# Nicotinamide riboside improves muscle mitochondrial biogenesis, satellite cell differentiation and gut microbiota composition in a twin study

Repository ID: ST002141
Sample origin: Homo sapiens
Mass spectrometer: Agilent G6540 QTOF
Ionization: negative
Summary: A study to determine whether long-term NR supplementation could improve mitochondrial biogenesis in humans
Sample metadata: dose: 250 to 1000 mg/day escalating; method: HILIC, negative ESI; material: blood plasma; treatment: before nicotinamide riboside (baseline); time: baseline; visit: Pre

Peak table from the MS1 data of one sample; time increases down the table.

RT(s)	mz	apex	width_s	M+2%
32	1015.012	1.0e3	8	-
33	909.003	1.5e3	26	-
33	190.994	1.2e3	15	-
33	155.874	1.2e3	12	-
33	258.997	1.6e3	5	-
33	991.002	1.2e3	17	-
34	247.000	1.8e3	18	-
34	764.997	1.6e3	8	-
34	915.005	1.5e3	12	-
34	885.003	1.5e3	128	-
34	919.004	1.4e3	55	-
34	995.004	1.1e3	18	-
34	1151.010	1.1e3	53	-
35	278.990	1.8e3	36	-
35	701.000	1.7e3	196	-
35	795.000	1.6e3	24	-
35	1127.007	1.2e3	15	-
35	997.004	1.2e3	25	-
35	260.997	1.2e3	6	-
35	92.007	1.1e3	7	-
35	789.004	1.5e3	31	-
35	242.989	1.5e3	83	-
35	222.999	1.4e3	20	-
35	310.994	1.4e3	6	-
35	208.985	1.3e3	28	-
35	1029.005	1.1e3	7	-
36	284.993	1.5e3	8	-
36	839.003	1.5e3	29	-
36	891.005	1.4e3	13	-
36	328.996	1.3e3	6	-
36	270.983	1.2e3	16	-
36	1085.008	1.1e3	27	-
36	823.002	1.5e3	39	-
37	320.996	1.7e3	8	-
37	236.985	1.3e3	6	-
37	94.995	1.2e3	24	-
37	1053.007	1.1e3	75	-
38	328.989	1.5e3	5	-
38	260.995	1.3e3	7	-
38	330.993	1.4e3	8	-
38	282.996	1.4e3	12	-
38	1011.005	1.3e3	51	-
39	811.002	1.7e3	58	-
39	923.005	1.4e3	90	-
39	867.007	1.4e3	19	-
39	935.010	1.3e3	9	-
39	973.005	1.3e3	259	-
40	578.994	1.7e3	10	-
40	641.001	1.6e3	10	-
40	975.006	1.5e3	47	-
40	869.003	1.5e3	68	-
40	1107.009	1.0e3	36	-
40	927.005	1.3e3	49	-
40	953.006	1.3e3	18	-
40	987.010	1.1e3	5	-
40	1005.008	1.1e3	11	-
40	1051.006	1.1e3	37	-
41	1071.007	1.3e3	29	-
41	310.991	1.2e3	8	-
41	628.998	1.8e3	12	-
41	762.994	1.6e3	6	-
41	1003.007	1.4e3	30	-
41	284.988	1.4e3	4	-
42	236.980	1.5e3	3	-
42	176.998	1.4e3	48	-
42	1069.006	1.2e3	31	-
43	702.997	1.7e3	17	-
43	993.004	1.6e3	42	-
43	248.996	1.2e3	6	-
43	1045.005	1.1e3	18	-
43	542.994	1.8e3	136	-
43	476.995	1.7e3	7	-
43	286.976	1.5e3	4	-
43	168.990	1.4e3	18	-
43	905.004	1.3e3	36	-
43	987.004	1.3e3	31	-
43	1023.009	1.2e3	28	-
43	1075.006	1.1e3	24	-
44	272.995	1.4e3	18	-
44	892.998	1.1e3	4	-
44	1213.009	1.1e3	12	-
44	430.988	1.6e3	6	-
44	246.982	1.5e3	10	-
44	979.004	1.5e3	24	-
44	284.994	1.5e3	3	-
44	887.003	1.4e3	66	-
44	879.002	1.4e3	52	-
44	281.003	1.1e3	12	-
45	282.999	1.8e3	23	-
45	304.992	1.7e3	9	-
45	1041.009	1.2e3	32	-
45	178.995	1.1e3	9	-
46	460.998	1.5e3	7	-
46	328.986	1.2e3	5	-
46	190.994	1.2e3	4	-
46	224.997	1.1e3	13	-
46	254.989	1.4e3	50	-
46	989.006	1.4e3	78	-
46	1047.005	1.1e3	64	-
47	578.998	1.8e3	24	-
